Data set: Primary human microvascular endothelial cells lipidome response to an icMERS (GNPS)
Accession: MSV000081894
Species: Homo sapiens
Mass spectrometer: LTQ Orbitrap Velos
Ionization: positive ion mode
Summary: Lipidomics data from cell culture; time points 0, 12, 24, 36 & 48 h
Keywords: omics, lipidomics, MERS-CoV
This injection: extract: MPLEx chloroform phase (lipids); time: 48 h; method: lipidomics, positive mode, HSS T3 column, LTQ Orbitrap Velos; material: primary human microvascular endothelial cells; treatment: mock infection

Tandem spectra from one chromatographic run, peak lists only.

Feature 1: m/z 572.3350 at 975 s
# Ion m/z;RelativeIntensity
125.015;21
184.097;999
511.310;22
514.400;30
554.491;117
555.420;121
556.404;21
560.497;34
563.708;58

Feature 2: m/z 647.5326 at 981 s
# Ion m/z;RelativeIntensity
396.311;58
460.513;36
508.426;668
509.371;32
517.518;30
526.480;99
534.629;35
535.464;999
536.443;40
547.258;147
548.116;87
600.624;278
629.565;140
630.468;43

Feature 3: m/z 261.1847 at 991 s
# Ion m/z;RelativeIntensity
135.156;121
139.108;76
149.147;271
151.121;64
177.154;487
187.159;69
191.152;568
201.226;107
203.084;217
205.213;282
217.087;136
219.199;70
233.191;136
243.153;999

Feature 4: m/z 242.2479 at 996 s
# Ion m/z;RelativeIntensity
130.172;43
157.139;41
172.154;74
186.117;111
187.146;90
189.098;48
196.152;65
200.253;65
206.225;225
207.223;380
210.177;67
214.266;60
224.229;999
225.238;371

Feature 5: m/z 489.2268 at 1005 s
# Ion m/z;RelativeIntensity
105.070;999
119.049;119
377.254;81

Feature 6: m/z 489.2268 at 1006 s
# Ion m/z;RelativeIntensity
105.052;430
119.036;291
203.126;103
207.081;101
209.115;165
229.064;336
247.165;217
265.131;254
293.168;718
369.194;708
377.296;456
383.200;999
471.367;277
472.353;153

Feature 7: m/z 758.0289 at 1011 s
# Ion m/z;RelativeIntensity
184.147;122
281.271;168
282.284;131
283.205;91
340.015;171
645.684;272
646.494;530
655.651;145
660.569;96
697.502;111
722.465;671
723.552;210
740.421;999
741.559;253

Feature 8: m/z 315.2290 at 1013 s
# Ion m/z;RelativeIntensity
117.153;485
133.058;110
149.134;226
165.139;107
189.240;112
193.200;123
203.111;139
209.203;99
231.202;157
245.191;103
259.245;355
287.226;173
297.238;999
298.224;189

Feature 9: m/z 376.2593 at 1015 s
# Ion m/z;RelativeIntensity
99.059;87
123.105;79
157.124;113
209.108;86
292.160;100
293.200;651
294.197;76
302.086;327
303.264;68
316.344;59
330.125;73
341.136;228
358.265;999
359.284;556

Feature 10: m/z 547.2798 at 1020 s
# Ion m/z;RelativeIntensity
121.065;37
133.086;113
134.089;32
165.091;46
177.112;31
184.074;74
291.232;43
292.236;58
349.258;281
393.320;51
404.237;43
435.320;228
444.382;29
461.384;999

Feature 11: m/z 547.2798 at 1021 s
# Ion m/z;RelativeIntensity
282.274;23
349.289;285
394.465;33
404.387;22
435.295;427
461.424;999
471.358;29
474.433;52
489.451;61
491.433;34
517.598;69
528.463;28
529.452;252
530.449;818

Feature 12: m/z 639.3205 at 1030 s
# Ion m/z;RelativeIntensity
369.154;110
433.250;36
527.307;22
582.591;57
583.312;370
611.381;999
621.387;56
622.444;57

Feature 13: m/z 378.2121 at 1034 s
# Ion m/z;RelativeIntensity
97.085;128
99.074;133
101.045;109
111.079;98
112.956;94
115.075;102
195.072;78
294.250;68
322.226;117
342.290;100
350.309;113
360.262;999
361.273;546
363.277;70

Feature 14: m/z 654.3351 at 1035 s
# Ion m/z;RelativeIntensity
133.086;147
151.023;78
181.027;85
246.837;78
313.116;78
368.169;104
369.181;248
370.186;341
541.180;100
542.176;148
580.229;180
597.235;135
598.240;999
636.292;241

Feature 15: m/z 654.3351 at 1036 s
# Ion m/z;RelativeIntensity
370.252;22
547.145;63
591.541;22
597.317;27
598.236;176
619.489;21
636.381;135
637.341;999
645.797;26

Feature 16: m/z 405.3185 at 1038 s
# Ion m/z;RelativeIntensity
251.146;271
279.163;121
303.294;140
331.167;110
345.249;92
347.353;122
349.286;64
359.109;67
363.342;97
369.407;99
375.362;72
387.344;999
388.388;129
390.197;73

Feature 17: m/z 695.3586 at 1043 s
# Ion m/z;RelativeIntensity
498.442;95
559.502;100
563.503;104
575.395;101
583.492;145
635.379;224
637.429;370
639.476;105
659.786;223
676.677;449
677.659;999
678.617;610
686.426;518
687.048;594

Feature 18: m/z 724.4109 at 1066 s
# Ion m/z;RelativeIntensity
255.098;478
494.327;158
522.498;320
611.295;165
637.545;238
638.401;199
664.656;189
666.567;312
688.797;276
689.621;771
705.876;764
706.898;999
707.611;678
715.441;290

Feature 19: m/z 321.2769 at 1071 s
# Ion m/z;RelativeIntensity
123.084;90
149.134;114
181.189;79
195.218;117
209.193;354
223.193;82
237.273;84
251.298;76
263.317;120
265.210;115
275.313;77
285.291;137
303.261;999
304.262;107

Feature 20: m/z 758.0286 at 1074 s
# Ion m/z;RelativeIntensity
184.114;116
281.218;311
282.281;99
340.025;827
503.228;105
573.803;139
587.906;87
645.548;355
646.505;999
671.450;101
722.582;256
739.788;246
740.694;941
741.678;253

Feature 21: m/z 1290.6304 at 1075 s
# Ion m/z;RelativeIntensity
610.524;407
659.492;999
685.508;447
767.663;525
872.872;276
878.645;324
890.521;400
961.487;349
974.665;296
1007.598;454
1087.618;311
1148.808;455
1192.904;272
1273.974;313

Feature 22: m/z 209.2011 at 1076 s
# Ion m/z;RelativeIntensity
135.118;43
149.075;834
151.169;101
153.195;65
165.208;28
167.035;431
173.144;34
181.228;63
191.127;999

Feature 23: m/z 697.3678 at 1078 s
# Ion m/z;RelativeIntensity
305.366;40
323.284;103
355.264;75
565.491;126
569.463;30
590.925;183
591.580;63
637.372;173
639.325;999
662.486;29
669.512;51
670.783;30
679.419;94
680.471;166

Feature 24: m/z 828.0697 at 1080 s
# Ion m/z;RelativeIntensity
255.300;68
339.953;463
444.404;25
452.698;36
454.005;999
635.478;77
643.587;32
716.640;68
741.679;48
742.752;64
759.634;31
810.956;723
811.723;55
819.282;93

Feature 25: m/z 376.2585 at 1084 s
# Ion m/z;RelativeIntensity
97.064;83
113.113;83
247.179;83
292.214;202
293.264;659
294.252;75
302.253;330
318.316;91
320.300;125
341.317;164
348.324;196
357.353;205
358.292;999
359.276;720

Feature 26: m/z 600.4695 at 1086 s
# Ion m/z;RelativeIntensity
117.091;77
129.062;31
131.070;31
133.086;999
140.143;93
177.112;253
184.073;783
255.233;96
256.236;48
262.051;69
460.416;49
489.242;47
494.928;31
533.595;33

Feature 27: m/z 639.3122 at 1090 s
# Ion m/z;RelativeIntensity
337.024;27
338.027;25
339.029;23
369.183;102
393.087;44
394.090;77
395.092;62
471.124;28
526.184;134
527.187;311
582.247;204
583.250;999
611.327;90
639.314;191

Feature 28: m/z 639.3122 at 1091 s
# Ion m/z;RelativeIntensity
527.236;35
582.546;311
583.299;999
583.927;20
611.375;147

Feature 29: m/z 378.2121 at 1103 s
# Ion m/z;RelativeIntensity
97.105;153
99.118;158
111.123;81
112.995;85
195.083;103
208.091;91
248.251;104
294.128;80
304.272;78
318.118;149
333.321;78
343.274;165
360.274;966
361.244;999

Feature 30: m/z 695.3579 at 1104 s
# Ion m/z;RelativeIntensity
281.342;55
309.364;64
533.537;53
579.625;53
608.583;80
619.195;60
635.739;117
637.755;114
663.799;75
665.255;176
676.674;57
677.853;422
678.622;150
686.804;999

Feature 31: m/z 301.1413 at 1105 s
# Ion m/z;RelativeIntensity
149.065;280
175.142;81
189.227;159
201.199;72
215.214;72
217.182;999
231.254;128
243.239;136
245.158;279
255.152;85
259.258;71
265.205;74
282.297;83
283.221;764

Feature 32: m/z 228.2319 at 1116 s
# Ion m/z;RelativeIntensity
83.102;31
126.114;33
147.178;42
151.189;41
169.157;71
170.165;64
175.163;254
182.198;72
187.189;23
193.171;736
208.216;22
210.253;303
211.197;999

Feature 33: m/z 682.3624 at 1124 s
# Ion m/z;RelativeIntensity
255.232;700
337.024;77
393.086;179
469.116;56
525.180;398
581.242;999
637.306;137

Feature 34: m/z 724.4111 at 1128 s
# Ion m/z;RelativeIntensity
171.150;365
269.129;266
364.280;218
463.486;193
539.193;336
637.456;482
638.485;359
661.527;283
664.738;223
665.508;243
675.475;294
692.535;187
706.483;925
707.566;999

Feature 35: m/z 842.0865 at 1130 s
# Ion m/z;RelativeIntensity
255.300;62
281.344;60
339.964;387
468.047;999
486.040;101
487.736;44
634.749;40
656.744;79
657.685;163
784.485;60
823.348;46
824.494;278
825.163;574
825.926;44

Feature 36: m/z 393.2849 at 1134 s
# Ion m/z;RelativeIntensity
123.120;26
149.065;22
333.290;24
337.090;239
357.428;47
375.370;486
376.313;999

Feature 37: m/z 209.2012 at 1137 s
# Ion m/z;RelativeIntensity
135.179;56
137.149;23
149.030;778
151.144;54
153.153;54
166.992;528
173.223;45
181.198;28
189.928;28
191.060;999

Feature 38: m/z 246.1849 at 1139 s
# Ion m/z;RelativeIntensity
62.056;44
83.103;34
119.147;55
124.146;39
149.195;32
150.190;117
169.175;65
186.106;185
200.144;50
201.948;48
219.139;168
227.059;85
228.183;706
229.166;999

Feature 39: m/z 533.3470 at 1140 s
# Ion m/z;RelativeIntensity
391.412;133
392.288;999
421.377;327
473.374;99
475.381;144
477.269;83
487.357;63
488.367;105
497.370;98
498.261;60
515.299;636
516.391;187
522.098;50
524.815;208

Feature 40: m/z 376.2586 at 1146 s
# Ion m/z;RelativeIntensity
137.125;18
233.229;18
247.184;42
250.130;20
292.248;18
293.189;125
299.148;20
302.228;53
313.242;27
320.190;24
341.172;66
358.167;225
359.191;143
376.259;999

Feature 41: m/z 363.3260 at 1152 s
# Ion m/z;RelativeIntensity
109.101;20
123.117;24
251.047;575
307.109;999
345.314;22
363.324;299

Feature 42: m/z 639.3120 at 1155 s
# Ion m/z;RelativeIntensity
337.024;27
338.027;29
369.183;145
393.086;43
394.090;76
395.092;66
433.155;35
471.124;29
526.184;135
527.187;304
582.246;202
583.250;999
611.327;144
639.315;209

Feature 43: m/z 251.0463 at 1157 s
# Ion m/z;RelativeIntensity
109.135;96
123.052;174
125.111;71
149.080;130
151.175;64
153.180;75
163.054;81
167.147;193
177.141;91
191.247;60
193.085;69
195.085;70
209.207;80
233.184;999

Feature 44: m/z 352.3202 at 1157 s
# Ion m/z;RelativeIntensity
95.085;999
109.101;756
121.101;254
123.117;466
127.073;591
135.117;191
137.133;225
142.159;319
149.133;186
161.133;192
239.198;689
317.284;353
335.295;909
352.325;828

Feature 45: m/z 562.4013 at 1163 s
# Ion m/z;RelativeIntensity
283.322;214
355.319;77
449.349;39
450.451;92
475.443;133
476.349;163
499.479;64
527.391;81
532.226;81
543.462;86
544.482;296
545.364;165
553.842;999
554.485;87

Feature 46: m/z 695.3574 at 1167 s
# Ion m/z;RelativeIntensity
283.206;95
307.259;145
463.419;87
594.450;72
635.535;121
637.482;83
639.365;241
660.558;76
664.884;80
665.556;115
676.749;154
677.726;633
678.502;516
686.657;999

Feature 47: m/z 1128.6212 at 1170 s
# Ion m/z;RelativeIntensity
379.359;369
492.548;392
519.321;631
520.566;887
598.259;540
637.037;441
654.524;999
1009.613;661
1064.816;396
1068.887;446
1070.769;731
1073.543;435
1093.676;996
1110.809;495

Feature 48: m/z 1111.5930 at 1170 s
# Ion m/z;RelativeIntensity
251.047;98
283.263;34
307.109;292
363.172;999
393.087;24
419.235;214
525.180;135
581.243;544
637.305;199

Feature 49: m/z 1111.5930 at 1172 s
# Ion m/z;RelativeIntensity
250.992;104
307.062;109
363.093;272
419.166;253
475.233;416
525.241;45
581.242;267
637.303;999

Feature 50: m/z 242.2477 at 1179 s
# Ion m/z;RelativeIntensity
138.015;31
142.160;34
169.095;68
172.085;72
187.166;137
189.187;39
196.253;189
199.058;30
200.252;45
207.243;559
211.042;31
224.281;999
225.257;785
231.195;67

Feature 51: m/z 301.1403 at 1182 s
# Ion m/z;RelativeIntensity
95.045;45
135.165;64
137.180;63
149.140;146
179.154;48
189.126;82
217.137;420
231.125;119
240.220;155
241.195;51
243.159;48
245.228;225
283.356;999
284.314;79

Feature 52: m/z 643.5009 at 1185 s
# Ion m/z;RelativeIntensity
255.237;67
378.364;43
445.348;101
475.444;39
489.484;35
501.424;28
531.396;999
557.500;138
613.462;25
625.633;47
626.557;369

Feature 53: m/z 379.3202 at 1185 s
# Ion m/z;RelativeIntensity
95.085;177
109.101;603
121.101;168
123.117;446
135.117;159
137.097;165
137.133;235
149.133;219
151.148;308
191.179;161
343.224;398
343.300;165
361.310;542
379.317;999

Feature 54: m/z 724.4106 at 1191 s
# Ion m/z;RelativeIntensity
184.069;175
361.356;138
364.289;301
539.500;172
626.687;243
637.529;187
638.411;401
661.564;277
666.609;149
675.604;297
705.598;203
706.525;614
707.444;999
716.001;142

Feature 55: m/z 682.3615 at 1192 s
# Ion m/z;RelativeIntensity
255.232;204
337.024;85
393.086;159
469.117;44
525.181;370
581.243;999
637.306;135

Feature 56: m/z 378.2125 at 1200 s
# Ion m/z;RelativeIntensity
105.039;526
121.886;471
128.032;536
131.016;472
143.005;621
178.867;581
263.857;596
357.671;702
360.299;999

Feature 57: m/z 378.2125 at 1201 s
# Ion m/z;RelativeIntensity
99.139;97
111.126;82
115.118;108
123.125;84
141.164;74
151.176;93
195.194;93
248.234;102
265.209;79
322.223;198
332.346;74
360.332;999
361.348;476
363.366;117

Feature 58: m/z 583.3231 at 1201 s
# Ion m/z;RelativeIntensity
147.117;50
239.047;57
240.050;49
313.120;45
337.024;173
338.027;249
339.029;229
393.086;126
394.089;308
395.092;324
470.121;120
471.123;247
526.183;241
527.186;999

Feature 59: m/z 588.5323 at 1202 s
# Ion m/z;RelativeIntensity
140.143;325
233.189;7
337.272;11
364.282;15
449.396;204
475.413;15
476.407;117
588.532;999

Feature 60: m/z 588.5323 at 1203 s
# Ion m/z;RelativeIntensity
140.125;71
337.326;30
364.327;70
449.432;806
450.433;39
476.402;999
477.370;139
553.275;31
570.512;48
571.465;206

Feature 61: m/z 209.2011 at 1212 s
# Ion m/z;RelativeIntensity
125.159;26
135.180;41
139.158;72
149.009;792
151.118;53
153.145;88
163.211;49
167.032;462
173.184;39
181.232;29
191.128;999

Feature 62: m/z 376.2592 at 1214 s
# Ion m/z;RelativeIntensity
99.085;113
113.135;235
123.093;118
131.148;439
157.144;106
247.137;186
293.317;587
294.258;104
302.310;364
303.271;126
331.290;133
341.349;251
358.334;999
359.323;959

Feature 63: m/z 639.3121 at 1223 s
# Ion m/z;RelativeIntensity
337.024;29
338.027;28
369.183;140
393.087;40
394.090;77
395.092;70
433.154;33
471.124;26
526.184;137
527.187;295
582.247;205
583.250;999
611.327;124
639.315;202

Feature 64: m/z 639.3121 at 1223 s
# Ion m/z;RelativeIntensity
527.191;33
582.550;330
583.292;999
611.355;210

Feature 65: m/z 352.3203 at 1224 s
# Ion m/z;RelativeIntensity
95.085;999
97.101;189
109.101;759
121.101;233
123.117;468
127.073;507
135.117;189
137.133;210
142.159;321
161.132;193
239.198;499
317.284;334
335.295;948
352.325;805

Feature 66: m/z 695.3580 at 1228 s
# Ion m/z;RelativeIntensity
184.120;88
227.243;112
283.327;150
594.620;82
635.460;123
637.350;147
639.438;266
647.700;85
665.194;222
672.886;87
677.862;489
678.657;465
686.502;999
687.126;819

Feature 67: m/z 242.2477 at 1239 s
# Ion m/z;RelativeIntensity
126.088;38
155.195;45
171.179;25
172.218;37
173.187;64
180.176;66
182.213;52
187.218;46
200.188;381
201.242;54
212.957;63
215.162;105
224.221;772
225.195;999

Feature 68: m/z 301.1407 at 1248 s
# Ion m/z;RelativeIntensity
149.103;68
175.185;76
189.162;68
201.117;67
203.102;93
217.141;251
231.193;66
243.252;61
245.100;262
255.287;63
259.264;73
282.339;138
283.274;999
284.278;82

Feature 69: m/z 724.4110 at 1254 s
# Ion m/z;RelativeIntensity
364.306;193
539.823;129
637.436;168
638.400;468
661.555;362
666.692;166
675.699;162
677.617;131
689.556;241
690.601;331
692.488;180
705.579;160
706.660;999
707.610;691

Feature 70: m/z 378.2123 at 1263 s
# Ion m/z;RelativeIntensity
99.036;301
123.116;579
181.782;392
330.281;324
360.303;999

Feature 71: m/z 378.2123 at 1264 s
# Ion m/z;RelativeIntensity
99.132;137
109.099;95
115.139;146
125.094;122
195.110;114
196.123;224
248.208;117
266.135;181
293.192;102
305.233;183
322.340;100
343.347;168
360.381;999
361.326;796

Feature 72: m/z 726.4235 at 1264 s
# Ion m/z;RelativeIntensity
110.049;62
128.004;60
181.028;63
184.074;999
283.264;93
295.264;395
369.183;253
453.755;63
520.061;62
530.374;64
572.695;69
611.329;171
623.934;79
653.025;61

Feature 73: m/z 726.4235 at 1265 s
# Ion m/z;RelativeIntensity
184.119;37
283.173;47
295.352;39
352.371;42
628.650;54
637.379;84
639.331;999
640.352;80
666.627;38
668.519;55
673.578;39
691.661;56
708.504;160
709.581;210

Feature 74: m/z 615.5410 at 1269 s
# Ion m/z;RelativeIntensity
140.134;69
363.335;31
364.339;27
460.461;130
461.461;53
475.477;236
476.480;340
501.504;78
502.485;999
503.477;930
599.573;28

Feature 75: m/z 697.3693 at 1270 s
# Ion m/z;RelativeIntensity
323.363;126
413.444;25
565.525;54
585.575;31
610.472;196
611.413;22
623.185;39
624.696;24
637.330;297
638.557;112
639.377;999
662.502;26
679.536;174
680.474;136

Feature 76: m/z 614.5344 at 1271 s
# Ion m/z;RelativeIntensity
140.154;43
363.339;27
460.458;112
475.448;316
501.528;95
502.451;999
503.160;26
542.550;24
599.595;30

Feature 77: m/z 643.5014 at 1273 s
# Ion m/z;RelativeIntensity
140.107;253
291.193;69
377.254;267
378.261;88
402.263;63
430.293;35
445.316;999
475.313;86
489.379;348
501.378;58
531.376;281
557.441;256
570.447;37
643.501;253

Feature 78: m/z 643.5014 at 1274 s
# Ion m/z;RelativeIntensity
378.337;94
445.319;127
475.316;75
489.417;27
490.422;129
501.496;47
531.389;999
532.184;25
557.479;357
587.452;74
613.538;107
625.548;38

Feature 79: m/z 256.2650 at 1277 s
# Ion m/z;RelativeIntensity
85.075;41
127.037;38
158.206;118
179.084;49
196.127;246
200.242;317
203.242;38
210.229;78
214.229;344
220.173;206
221.238;109
238.236;999
239.130;349
256.261;795

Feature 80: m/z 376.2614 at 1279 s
# Ion m/z;RelativeIntensity
109.056;92
113.130;450
131.040;905
157.109;117
247.144;335
261.231;93
292.234;91
293.220;629
302.289;327
320.346;247
331.275;278
341.177;198
358.315;999
359.194;570

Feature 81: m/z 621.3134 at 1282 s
# Ion m/z;RelativeIntensity
309.259;34
353.202;53
396.377;47
507.475;35
508.448;182
509.396;65
565.316;999
566.303;188
603.629;46
612.875;32

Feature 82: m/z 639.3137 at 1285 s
# Ion m/z;RelativeIntensity
337.024;32
338.027;28
369.182;85
393.087;43
394.090;73
395.092;71
471.123;27
525.178;21
526.184;136
527.187;282
582.246;211
583.250;999
611.327;90
639.314;195

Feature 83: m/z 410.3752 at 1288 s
# Ion m/z;RelativeIntensity
140.138;43
281.232;39
336.377;73
352.428;662
354.350;137
355.289;43
365.404;59
368.249;39
369.261;201
375.319;43
391.261;93
392.376;999
393.322;316
395.450;50

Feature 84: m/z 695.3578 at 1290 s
# Ion m/z;RelativeIntensity
283.352;152
284.259;124
291.803;82
308.282;97
479.380;79
583.331;186
594.651;143
635.546;252
639.442;238
663.615;103
676.998;314
677.889;482
678.532;839
686.913;999

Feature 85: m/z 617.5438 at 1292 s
# Ion m/z;RelativeIntensity
141.130;25
461.486;56
462.472;91
463.498;32
476.513;131
477.478;261
478.491;132
502.553;70
503.516;483
504.477;999
505.469;467
581.491;164
599.516;28
601.713;29

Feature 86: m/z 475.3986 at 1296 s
# Ion m/z;RelativeIntensity
209.123;39
321.294;225
363.258;779
364.265;52
401.165;28
403.349;78
419.206;999
419.891;22
457.394;70
460.387;171
461.385;24
466.237;27

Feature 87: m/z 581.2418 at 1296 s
# Ion m/z;RelativeIntensity
147.117;55
239.048;63
295.110;31
337.025;312
393.087;466
394.091;40
469.119;219
470.122;24
525.182;938
526.185;128
581.244;999

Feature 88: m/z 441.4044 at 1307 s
# Ion m/z;RelativeIntensity
251.226;71
255.160;195
283.121;84
297.169;115
315.187;125
329.077;88
367.219;82
381.256;153
385.276;395
395.431;116
405.394;115
423.302;999
424.390;296
441.403;122

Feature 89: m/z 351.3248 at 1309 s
# Ion m/z;RelativeIntensity
109.098;118
127.045;103
149.159;32
163.206;36
165.158;45
229.186;44
239.208;555
267.327;35
275.343;50
295.306;81
305.375;50
309.378;32
315.280;121
333.331;999

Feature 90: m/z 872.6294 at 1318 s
# Ion m/z;RelativeIntensity
309.280;495
335.414;29
353.372;48
441.408;43
547.432;22
687.739;181
811.720;29
812.693;59
855.680;999

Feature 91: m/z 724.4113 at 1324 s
# Ion m/z;RelativeIntensity
364.310;515
637.319;407
638.414;888
662.638;276
664.508;286
665.822;392
666.526;461
675.507;673
689.731;266
690.584;515
692.452;464
706.560;999
707.525;889
715.553;415
